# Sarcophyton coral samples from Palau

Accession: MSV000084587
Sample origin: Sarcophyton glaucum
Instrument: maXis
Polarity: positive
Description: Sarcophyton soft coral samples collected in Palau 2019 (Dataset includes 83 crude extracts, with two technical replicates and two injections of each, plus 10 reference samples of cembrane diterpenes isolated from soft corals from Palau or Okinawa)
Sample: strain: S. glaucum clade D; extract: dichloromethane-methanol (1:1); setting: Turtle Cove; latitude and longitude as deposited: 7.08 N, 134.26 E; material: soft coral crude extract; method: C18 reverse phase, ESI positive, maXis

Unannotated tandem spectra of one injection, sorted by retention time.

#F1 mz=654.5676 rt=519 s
84.9993:0.14
144.0794:0.04
262.2414:0.04
297.1736:0.05
339.1836:0.05
339.2440:0.15
340.2486:0.04
341.2014:0.06
355.1839:0.06
355.2105:0.05
371.1753:0.05
516.4722:0.04
534.4874:0.05
654.5681:1.00

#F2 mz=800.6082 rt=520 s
104.0800:0.15
132.0783:0.10
184.0542:1.00
185.0575:0.13
797.6299:0.05
798.6341:0.05
800.6081:0.88

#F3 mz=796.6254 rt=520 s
104.0801:0.05
184.0544:1.00
185.0572:0.05
517.2750:0.13
518.2776:0.05
793.4897:0.49
794.4948:0.30
796.6219:0.08

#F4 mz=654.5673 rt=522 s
84.9991:0.15
133.0774:0.03
237.2045:0.03
257.2325:0.03
339.1813:0.03
339.2431:0.15
340.2490:0.03
341.2000:0.05
353.2021:0.04
355.1796:0.04
356.2135:0.03
398.3171:0.03
534.4853:0.04
654.5678:1.00

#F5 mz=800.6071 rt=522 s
104.0801:0.16
132.0779:0.07
184.0542:1.00
185.0570:0.14
797.6314:0.05
798.6366:0.05
800.6067:0.93

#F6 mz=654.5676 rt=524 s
84.9992:0.18
144.0802:0.04
237.2069:0.04
239.2207:0.04
339.1843:0.06
339.2434:0.14
340.2480:0.05
341.2005:0.04
353.2004:0.03
355.1781:0.05
355.2131:0.03
356.2140:0.08
357.1993:0.03
654.5671:1.00

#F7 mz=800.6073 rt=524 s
104.0802:0.16
132.0778:0.08
184.0545:0.94
185.0580:0.08
797.6254:0.06
798.6344:0.06
800.6071:1.00

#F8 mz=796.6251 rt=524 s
104.0796:0.07
184.0540:1.00
185.0577:0.06
491.2582:0.03
793.4899:0.19
794.4924:0.12
796.6224:0.07

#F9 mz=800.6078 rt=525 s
104.0799:0.15
132.0772:0.08
184.0545:1.00
185.0570:0.11
797.6298:0.05
798.6370:0.05
800.6073:0.95

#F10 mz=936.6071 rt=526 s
159.0973:0.02
328.1554:0.02
339.1841:0.03
341.2979:0.03
343.2137:0.03
518.4957:0.04
566.5514:0.07
567.5573:0.03
623.4041:0.03
681.5826:0.18
879.5903:0.03
933.5857:0.03
934.6009:0.03
936.6085:1.00

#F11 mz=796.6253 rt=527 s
104.0803:0.06
184.0541:1.00
185.0579:0.07
796.6263:0.06

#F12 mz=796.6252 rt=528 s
104.0800:0.05
132.0780:0.03
184.0543:1.00
185.0570:0.07
796.6260:0.07

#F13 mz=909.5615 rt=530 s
104.0801:0.01
184.0561:0.01
307.2126:0.01
313.2643:0.01
497.3040:0.01
653.3119:0.03
654.3191:0.01
659.3621:0.06
660.3671:0.02
661.3755:0.01
747.5054:0.01
748.5134:0.01
851.5579:0.01
909.5604:1.00

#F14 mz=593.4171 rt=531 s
205.0651:0.12
307.1759:0.07
311.1881:0.09
339.1850:0.08
341.1994:0.16
463.3145:0.05
491.3102:1.00
492.3140:0.39
493.3183:0.05
575.4031:0.09
576.4078:0.06
590.3931:0.06
591.4020:0.17
593.4174:0.27

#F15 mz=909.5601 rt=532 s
104.0795:0.03
132.0785:0.02
135.0944:0.02
341.1983:0.02
390.0224:0.03
653.3195:0.03
659.3591:0.07
660.3722:0.03
738.5405:0.02
851.5508:0.03
892.6387:0.03
906.7861:0.02
907.5799:0.02
909.5615:1.00

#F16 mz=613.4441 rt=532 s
84.9997:0.15
95.0569:0.09
151.1261:0.08
175.1277:0.07
193.1391:0.09
295.1790:0.27
325.2034:0.12
339.1843:0.08
341.1983:0.09
357.1946:0.28
610.5042:1.00
611.4307:0.40
611.5074:0.41
613.4418:0.77

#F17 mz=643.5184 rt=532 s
256.2501:0.05
262.2399:0.57
263.2417:0.12
264.2543:0.06
280.2513:0.22
341.1995:0.11
500.4797:0.90
501.4821:0.34
502.4914:0.13
518.4902:1.00
519.4924:0.38
520.5005:0.13
640.5136:0.06
641.4184:0.18

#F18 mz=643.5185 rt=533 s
245.2113:0.04
262.2393:0.65
263.2428:0.12
280.2512:0.25
281.2560:0.06
334.3022:0.05
341.1990:0.05
500.4792:0.97
501.4836:0.39
502.4889:0.09
518.4901:1.00
519.4935:0.39
520.5011:0.09
641.4171:0.07

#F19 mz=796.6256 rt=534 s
104.0800:0.08
132.0780:0.04
184.0542:1.00
185.0574:0.06
796.6224:0.07

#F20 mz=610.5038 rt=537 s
84.9995:0.19
109.0744:0.06
165.1426:0.06
193.1408:0.17
257.2357:0.07
295.1790:0.44
296.1818:0.09
297.1948:0.07
311.1518:0.10
323.1885:0.08
341.1987:0.07
357.1960:0.18
567.4004:0.08
610.5034:1.00

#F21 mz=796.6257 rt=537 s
104.0806:0.10
132.0777:0.03
184.0542:1.00
185.0580:0.06
794.5597:0.05
796.6263:0.07

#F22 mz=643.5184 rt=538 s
245.2122:0.04
256.2499:0.04
262.2396:0.68
263.2429:0.15
280.2514:0.26
281.2549:0.05
334.3013:0.04
500.4797:1.00
501.4832:0.37
502.4879:0.07
518.4905:0.94
519.4940:0.36
520.4979:0.07
625.5067:0.04

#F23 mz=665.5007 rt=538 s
129.9794:0.15
147.9912:0.87
359.2144:0.04
500.4793:0.04
538.5173:0.14
539.5239:0.05
540.4736:0.88
541.4767:0.38
542.4812:0.07
558.4841:0.94
559.4876:0.38
560.4907:0.06
663.4585:0.05
665.5002:1.00

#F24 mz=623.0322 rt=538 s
84.9988:0.07
165.1436:0.12
207.1576:0.14
262.2403:0.15
393.9637:0.15
413.9703:0.10
415.9682:0.10
455.9833:0.16
475.9898:0.17
477.9855:0.31
540.0043:0.89
541.0079:0.09
558.0153:0.23
623.0322:1.00

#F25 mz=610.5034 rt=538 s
84.9993:0.56
109.0751:0.12
144.0801:0.11
177.1451:0.19
193.1402:0.20
195.1563:0.22
239.2227:0.16
257.2342:0.20
295.1791:0.50
296.1826:0.09
297.1942:0.70
298.1988:0.08
323.1861:0.08
610.5042:1.00

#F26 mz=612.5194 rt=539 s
84.9993:0.19
144.0787:0.04
177.1444:0.06
193.1403:0.04
195.1559:0.08
239.2225:0.04
257.2329:0.05
295.1790:0.08
297.1943:0.23
298.1978:0.05
609.4269:0.10
610.4302:0.07
610.5041:0.17
612.5191:1.00

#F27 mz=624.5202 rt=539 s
165.1432:0.03
207.1573:0.03
262.2401:0.03
475.9889:0.03
477.9841:0.05
540.0038:0.15
558.0146:0.05
622.0287:1.00
624.5197:0.28

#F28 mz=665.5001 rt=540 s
129.9787:0.16
147.9912:0.85
300.2765:0.04
327.2218:0.04
538.5157:0.16
539.5193:0.04
540.4728:0.86
541.4757:0.35
542.4788:0.07
558.4840:0.97
559.4879:0.37
560.4886:0.07
663.4696:0.05
665.5002:1.00

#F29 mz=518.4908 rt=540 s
93.0396:0.07
95.0567:0.09
97.0732:0.11
109.0757:0.14
119.0611:0.07
245.2089:0.08
256.2503:0.06
262.2411:0.22
280.2505:0.44
281.2516:0.11
500.4813:1.00
501.4814:0.37
502.4850:0.09
518.4893:0.53

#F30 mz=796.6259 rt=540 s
104.0798:0.09
132.0780:0.05
184.0542:1.00
185.0572:0.06
794.5610:0.06
796.6237:0.08

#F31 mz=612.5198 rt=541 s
84.9992:0.19
95.0571:0.02
144.0794:0.05
177.1440:0.06
195.1562:0.08
239.2218:0.04
257.2336:0.05
295.1787:0.04
297.1942:0.25
298.1976:0.05
356.2709:0.02
609.4259:0.02
610.5034:0.09
612.5196:1.00

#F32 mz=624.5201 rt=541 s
165.1429:0.03
207.1570:0.04
477.9860:0.04
540.0032:0.10
558.0148:0.03
622.0288:1.00
624.5195:0.28

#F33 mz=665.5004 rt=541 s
129.9786:0.16
147.9910:0.95
327.2188:0.07
343.2147:0.05
538.5211:0.13
539.5206:0.05
540.4736:0.84
541.4772:0.33
542.4798:0.06
558.4838:0.97
559.4864:0.34
560.4898:0.08
663.4576:0.05
665.5000:1.00

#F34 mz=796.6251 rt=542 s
104.0799:0.09
132.0784:0.05
184.0542:1.00
185.0585:0.05
794.5614:0.05
796.6252:0.08

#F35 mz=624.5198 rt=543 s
165.1431:0.03
207.1573:0.04
477.9848:0.04
540.0032:0.12
558.0137:0.04
622.0283:1.00
624.5192:0.30

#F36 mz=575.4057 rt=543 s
95.0580:0.03
133.0779:0.02
135.0937:0.03
145.0777:0.04
147.0956:0.03
149.1102:0.02
159.0953:0.03
173.1116:0.02
289.1654:0.48
290.1700:0.11
325.2039:0.03
573.4033:0.03
573.4467:0.03
575.4059:1.00

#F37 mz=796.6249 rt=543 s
104.0801:0.12
132.0784:0.07
184.0542:1.00
185.0570:0.05
794.5601:0.07
796.6229:0.08

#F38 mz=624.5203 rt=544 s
165.1432:0.04
207.1568:0.04
477.9858:0.05
540.0035:0.13
558.0148:0.04
622.0284:1.00
624.5194:0.32

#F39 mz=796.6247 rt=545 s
104.0800:0.12
132.0776:0.06
184.0542:1.00
185.0577:0.06
794.5581:0.06
796.6208:0.08

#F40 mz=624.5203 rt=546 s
84.9990:0.03
165.1434:0.06
207.1572:0.07
477.9852:0.04
540.0038:0.12
558.0144:0.04
622.0288:1.00
624.5199:0.53

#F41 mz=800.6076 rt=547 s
86.0672:0.01
104.0802:0.20
105.0837:0.01
132.0783:0.09
178.0877:0.02
184.0544:0.38
185.0574:0.04
797.6339:0.02
798.6426:0.02
800.6081:1.00

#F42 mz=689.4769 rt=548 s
341.1997:0.08
401.2232:1.00
402.2266:0.24
403.2320:0.03
687.4796:0.11
689.4738:0.03

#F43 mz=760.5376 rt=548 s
184.0543:0.20
185.0569:0.02
346.2652:0.02
349.1956:0.01
480.2904:0.01
598.4785:0.02
757.5769:0.02
758.5704:0.01
760.5375:1.00

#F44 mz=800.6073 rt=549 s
104.0801:0.16
132.0779:0.09
178.0873:0.01
184.0541:0.38
185.0575:0.04
797.6304:0.02
798.6406:0.02
800.6071:1.00

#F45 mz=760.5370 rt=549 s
184.0545:0.83
349.1896:0.04
598.4791:0.03
757.5714:0.06
758.5328:0.04
758.5898:0.04
760.5356:1.00

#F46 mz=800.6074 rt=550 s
104.0799:0.19
132.0779:0.08
178.0891:0.01
184.0542:0.42
185.0568:0.05
797.6291:0.02
798.6420:0.02
800.6075:1.00

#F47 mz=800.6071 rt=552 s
86.0673:0.01
104.0800:0.19
105.0841:0.01
132.0783:0.09
133.0815:0.01
178.0879:0.02
184.0539:0.39
185.0572:0.04
797.6288:0.02
798.6398:0.02
800.6073:1.00

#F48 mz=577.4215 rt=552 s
93.0421:0.05
107.0591:0.19
121.0760:0.06
133.0772:0.05
147.0940:0.06
159.0951:0.09
173.1134:0.06
267.1981:0.05
289.1652:0.06
325.2036:1.00
326.2083:0.21
545.3773:0.05
575.4067:0.18
577.4202:0.60

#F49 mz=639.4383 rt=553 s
119.0598:0.04
245.2123:0.05
256.2513:0.04
262.2396:0.62
263.2433:0.04
280.2521:0.24
334.3011:0.05
353.1995:0.31
354.2029:0.07
500.4796:1.00
501.4828:0.12
518.4898:0.96
519.4944:0.09
639.4391:0.17

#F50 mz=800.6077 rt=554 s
104.0801:0.21
105.0843:0.01
124.9745:0.01
132.0783:0.09
178.0869:0.02
184.0544:0.39
185.0578:0.03
797.6354:0.02
798.6312:0.02
800.6077:1.00

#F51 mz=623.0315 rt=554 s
165.1434:0.08
207.1590:0.07
325.2050:0.08
351.9511:0.07
393.9644:0.17
413.9714:0.10
415.9653:0.11
455.9815:0.15
475.9887:0.19
477.9862:0.34
540.0043:0.84
541.0087:0.08
558.0148:0.24
623.0312:1.00

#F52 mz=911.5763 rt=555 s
104.0799:0.01
184.0540:0.01
313.2633:0.01
314.2662:0.01
518.3472:0.01
655.3318:0.03
656.3357:0.01
659.3629:0.07
660.3680:0.02
661.3740:0.01
749.5213:0.01
911.5753:1.00

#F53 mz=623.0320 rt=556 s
207.1574:0.05
289.9320:0.05
331.9434:0.09
351.9505:0.07
393.9638:0.20
413.9700:0.11
415.9662:0.11
455.9829:0.14
475.9902:0.17
477.9865:0.30
540.0040:0.83
541.0066:0.10
558.0156:0.26
623.0316:1.00

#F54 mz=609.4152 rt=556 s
84.9989:0.31
135.0932:0.03
144.0791:0.06
177.1444:0.10
195.1557:0.12
239.2210:0.07
257.2336:0.05
297.1937:0.43
298.1985:0.05
323.1886:0.09
353.1630:0.10
355.1802:0.03
607.4160:0.05
609.4127:1.00

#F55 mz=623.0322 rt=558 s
289.9319:0.04
331.9446:0.09
351.9522:0.05
353.9460:0.04
393.9633:0.17
413.9713:0.09
415.9668:0.10
455.9824:0.14
475.9887:0.16
477.9857:0.28
540.0037:0.82
541.0065:0.09
558.0144:0.24
623.0315:1.00

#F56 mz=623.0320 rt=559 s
289.9306:0.05
331.9439:0.11
351.9505:0.08
393.9630:0.17
395.9589:0.05
413.9717:0.11
415.9667:0.09
455.9832:0.16
475.9910:0.17
477.9855:0.31
540.0031:0.83
541.0038:0.09
558.0166:0.25
623.0317:1.00

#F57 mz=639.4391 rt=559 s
262.2388:0.18
280.2509:0.07
339.1833:0.08
353.1998:1.00
354.2030:0.25
355.2076:0.03
500.4797:0.31
501.4826:0.04
518.4903:0.26
639.4379:0.42

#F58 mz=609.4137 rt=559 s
84.9989:0.54
144.0789:0.12
177.1441:0.20
195.1561:0.20
239.2211:0.15
257.2338:0.11
297.1942:0.86
321.1697:0.07
341.1974:0.08
353.1648:0.12
356.2714:0.08
357.1927:0.09
607.4124:0.20
609.4127:1.00

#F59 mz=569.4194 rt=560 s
81.0397:0.41
121.0748:0.44
145.0783:0.67
147.0959:0.45
157.0779:0.42
159.0950:0.53
173.1116:0.41
175.0910:0.43
183.0967:0.39
185.1135:0.55
280.2488:0.49
315.1851:0.72
567.4092:0.55
569.4149:1.00

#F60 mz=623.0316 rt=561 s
331.9443:0.08
351.9486:0.05
393.9639:0.18
413.9702:0.09
415.9663:0.10
455.9817:0.15
457.9783:0.05
475.9901:0.14
477.9841:0.33
540.0028:0.77
541.0079:0.08
558.0140:0.25
623.0311:1.00

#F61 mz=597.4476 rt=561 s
215.1227:0.02
257.1369:0.03
308.1985:0.03
339.1829:0.07
341.1991:0.28
342.2025:0.06
343.2138:0.04
381.2311:0.04
509.3559:0.05
523.3690:0.02
537.3893:0.02
551.4042:0.03
595.4305:0.19
597.4472:1.00

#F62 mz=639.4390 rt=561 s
245.2113:0.06
262.2391:0.55
280.2507:0.20
337.1663:0.05
339.1850:0.07
341.2002:0.06
353.1998:0.33
354.2033:0.14
500.4796:1.00
501.4798:0.11
518.4896:0.86
519.4943:0.12
625.5081:0.05
639.4396:0.19

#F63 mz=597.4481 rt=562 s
308.2000:0.01
309.2034:0.01
339.1831:0.02
340.1888:0.01
341.1993:0.12
342.2029:0.03
343.2139:0.01
381.2305:0.01
495.3429:0.02
496.3492:0.01
509.3561:0.01
594.4202:0.01
595.4311:0.07
597.4481:1.00

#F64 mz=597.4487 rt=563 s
308.1994:0.03
311.1893:0.02
325.2044:0.02
339.1829:0.05
341.1994:0.19
342.2034:0.04
343.2134:0.03
381.2347:0.02
481.3244:0.04
482.3222:0.02
495.3401:0.06
594.4224:0.02
595.4334:0.19
597.4482:1.00

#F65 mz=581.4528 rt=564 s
107.0585:0.05
119.0612:0.05
159.0960:0.04
171.0955:0.04
173.1116:0.05
199.1293:0.03
267.1969:0.08
293.1988:0.03
295.2117:0.09
325.2040:0.20
326.2065:0.08
578.4229:0.09
579.4363:0.28
581.4523:1.00

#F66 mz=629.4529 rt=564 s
145.0784:0.07
325.2060:0.09
327.2195:0.08
341.1998:0.54
342.1993:0.12
343.2142:0.18
357.1962:0.13
541.3866:0.14
609.4092:0.11
626.4288:0.18
626.5237:0.25
627.4379:0.96
627.5178:0.07
629.4539:1.00

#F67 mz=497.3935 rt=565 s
147.0943:0.01
161.1104:0.01
497.3932:1.00

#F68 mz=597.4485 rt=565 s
107.0585:0.02
308.2012:0.02
311.1886:0.02
339.1821:0.12
340.1863:0.03
341.1995:0.12
342.2037:0.02
343.2159:0.02
481.3241:0.05
482.3325:0.01
579.4328:0.01
594.4204:0.06
595.4323:0.37
597.4475:1.00

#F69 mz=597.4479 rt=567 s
95.0568:0.01
121.0760:0.01
133.0791:0.01
145.0788:0.01
339.1825:0.11
340.1871:0.03
341.1980:0.07
342.2033:0.03
343.2164:0.03
467.3085:0.02
468.3141:0.02
594.4193:0.09
595.4322:0.25
597.4473:1.00

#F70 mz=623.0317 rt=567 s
289.9311:0.05
331.9455:0.08
351.9503:0.07
393.9639:0.15
413.9718:0.13
415.9667:0.08
455.9823:0.13
457.9785:0.04
475.9892:0.16
477.9851:0.28
540.0047:0.86
541.0051:0.08
558.0139:0.28
623.0318:1.00

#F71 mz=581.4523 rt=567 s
107.0597:0.06
119.0612:0.05
133.0764:0.03
135.0939:0.03
159.0959:0.03
293.1967:0.17
294.2002:0.03
295.2135:0.07
309.2089:0.03
325.2036:0.11
327.1846:0.06
578.4240:0.14
579.4373:0.66
581.4525:1.00

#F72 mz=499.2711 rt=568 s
95.0576:0.04
157.0818:0.05
181.0306:0.09
237.0963:0.06
247.1536:0.04
267.1998:0.05
295.1391:0.04
309.2078:0.05
323.1294:0.04
339.1859:0.06
485.3283:0.06
497.2850:0.09
497.3930:1.00
499.2696:0.39

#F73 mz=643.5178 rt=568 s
262.2397:0.58
263.2434:0.14
264.2549:0.12
280.2516:0.28
341.1992:0.11
354.2054:0.08
500.4795:0.86
501.4823:0.35
502.4926:0.21
518.4901:1.00
519.4943:0.37
520.5031:0.21
640.4438:0.09
641.4404:0.41

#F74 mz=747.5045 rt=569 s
124.9759:0.02
184.0543:0.44
185.0597:0.03
311.2495:0.02
383.3616:0.02
428.3687:0.04
493.2719:0.08
494.2807:0.02
495.2874:0.16
496.2928:0.04
744.5709:0.02
745.5130:0.02
745.5762:0.02
747.5045:1.00

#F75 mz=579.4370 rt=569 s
107.0583:0.02
133.0768:0.03
149.1128:0.02
159.0938:0.03
173.1129:0.02
291.1770:0.03
293.1969:0.26
294.2019:0.03
295.2101:0.02
309.2096:0.02
325.2007:0.06
576.4075:0.04
577.4199:0.39
579.4372:1.00

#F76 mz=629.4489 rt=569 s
267.1973:0.05
285.1718:0.09
311.1867:0.18
325.2055:0.18
327.2213:0.06
341.1991:0.58
342.2044:0.12
343.2149:0.07
365.2373:0.14
366.2421:0.05
626.5307:0.14
627.4398:1.00
627.5271:0.09
629.4553:0.26

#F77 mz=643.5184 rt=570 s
262.2391:0.71
263.2426:0.14
264.2541:0.15
280.2518:0.31
285.1703:0.12
379.2384:0.14
500.4795:1.00
501.4833:0.38
502.4933:0.23
518.4905:0.97
519.4943:0.33
520.5021:0.19
640.4456:0.13
641.4406:0.63

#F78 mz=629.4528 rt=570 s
107.0580:0.08
267.1982:0.05
285.1703:0.09
311.1866:0.15
312.1903:0.05
325.2041:0.39
326.2066:0.08
327.2190:0.06
341.1995:0.41
342.2030:0.09
365.2368:0.12
626.5300:0.13
627.4400:1.00
629.4529:0.37

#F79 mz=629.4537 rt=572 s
107.0586:0.13
121.0760:0.05
133.0771:0.04
147.0951:0.06
159.0953:0.07
267.1971:0.07
325.2039:1.00
326.2070:0.26
327.2182:0.17
328.2227:0.04
341.1999:0.13
626.5305:0.11
627.4400:0.26
629.4542:0.54

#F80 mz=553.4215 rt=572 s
79.0246:0.05
105.0429:0.05
107.0590:0.20
133.0776:0.07
145.0782:0.06
147.0931:0.05
159.0961:0.08
211.1310:0.05
267.1979:0.06
325.2038:1.00
326.2073:0.23
550.6264:0.18
551.6307:0.10
553.4202:0.54

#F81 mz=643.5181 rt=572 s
262.2394:0.64
263.2439:0.15
264.2560:0.16
280.2513:0.32
337.1672:0.19
341.1994:0.10
500.4793:1.00
501.4826:0.33
502.4935:0.25
518.4899:1.00
519.4922:0.35
520.5028:0.30
640.4418:0.22
641.4457:0.27

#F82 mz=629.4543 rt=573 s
107.0588:0.21
133.0777:0.06
159.0958:0.07
173.1123:0.08
267.1977:0.08
325.2035:1.00
326.2078:0.24
327.2192:0.20
341.2009:0.15
626.4334:0.07
626.5316:0.18
627.4388:0.33
627.5341:0.10
629.4538:0.58

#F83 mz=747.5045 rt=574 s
184.0544:0.14
185.0569:0.01
313.2604:0.01
325.2050:0.01
383.3631:0.01
428.3669:0.03
491.2594:0.06
492.2626:0.02
497.3052:0.17
498.3094:0.04
579.4355:0.01
744.5787:0.02
745.5840:0.01
747.5051:1.00

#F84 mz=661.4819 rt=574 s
147.9907:0.14
159.0957:0.07
343.2165:0.14
375.2423:0.65
376.2443:0.15
515.5015:0.12
533.5111:0.11
540.4716:0.14
558.4836:0.16
597.4513:0.07
599.4608:0.09
658.4734:0.17
659.4635:0.44
661.4816:1.00

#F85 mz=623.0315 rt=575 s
289.9295:0.04
331.9430:0.09
351.9524:0.07
393.9636:0.20
413.9692:0.12
415.9632:0.12
455.9823:0.16
457.9745:0.05
475.9881:0.21
477.9851:0.37
540.0041:0.93
541.0033:0.09
558.0157:0.29
623.0316:1.00

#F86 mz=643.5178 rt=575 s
262.2397:0.73
263.2418:0.13
264.2549:0.32
280.2510:0.37
339.1829:0.27
500.4796:1.00
501.4836:0.39
502.4934:0.47
503.4990:0.12
518.4903:0.99
519.4925:0.35
520.5062:0.46
521.5055:0.14
641.4618:0.20

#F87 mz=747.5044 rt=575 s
124.9748:0.06
184.0540:0.96
196.0742:0.06
325.2046:0.14
428.3674:0.16
429.3710:0.07
491.2525:0.07
497.3053:0.18
579.4282:0.06
744.5109:0.07
744.5877:0.09
745.5330:0.07
745.5839:0.07
747.5043:1.00

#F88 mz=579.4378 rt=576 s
107.0591:0.15
133.0775:0.07
145.0787:0.07
147.0943:0.06
159.0971:0.09
173.1120:0.08
183.0968:0.05
267.1959:0.08
293.1979:0.13
325.2026:1.00
326.2078:0.30
327.2122:0.07
577.4207:0.25
579.4359:0.97

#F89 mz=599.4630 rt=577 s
121.0764:0.01
135.0919:0.01
147.0935:0.02
159.0953:0.02
173.1114:0.01
175.0909:0.01
197.1136:0.01
267.1977:0.02
341.1987:0.06
343.2180:0.03
581.4543:0.02
596.4362:0.10
597.4410:0.31
599.4641:1.00

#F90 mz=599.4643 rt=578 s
121.0760:0.02
159.0964:0.02
161.1122:0.02
225.1500:0.02
267.2007:0.02
311.1861:0.02
341.1974:0.06
343.2148:0.08
344.2188:0.03
345.2303:0.02
581.4520:0.02
596.4408:0.06
597.4440:0.26
599.4633:1.00

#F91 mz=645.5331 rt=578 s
262.2400:0.61
264.2548:0.76
265.2579:0.18
280.2502:0.54
500.4791:0.87
501.4835:0.33
502.4947:0.96
503.4975:0.43
518.4902:0.91
519.4938:0.32
520.5057:1.00
521.5089:0.33
642.4633:0.11
643.4357:0.48
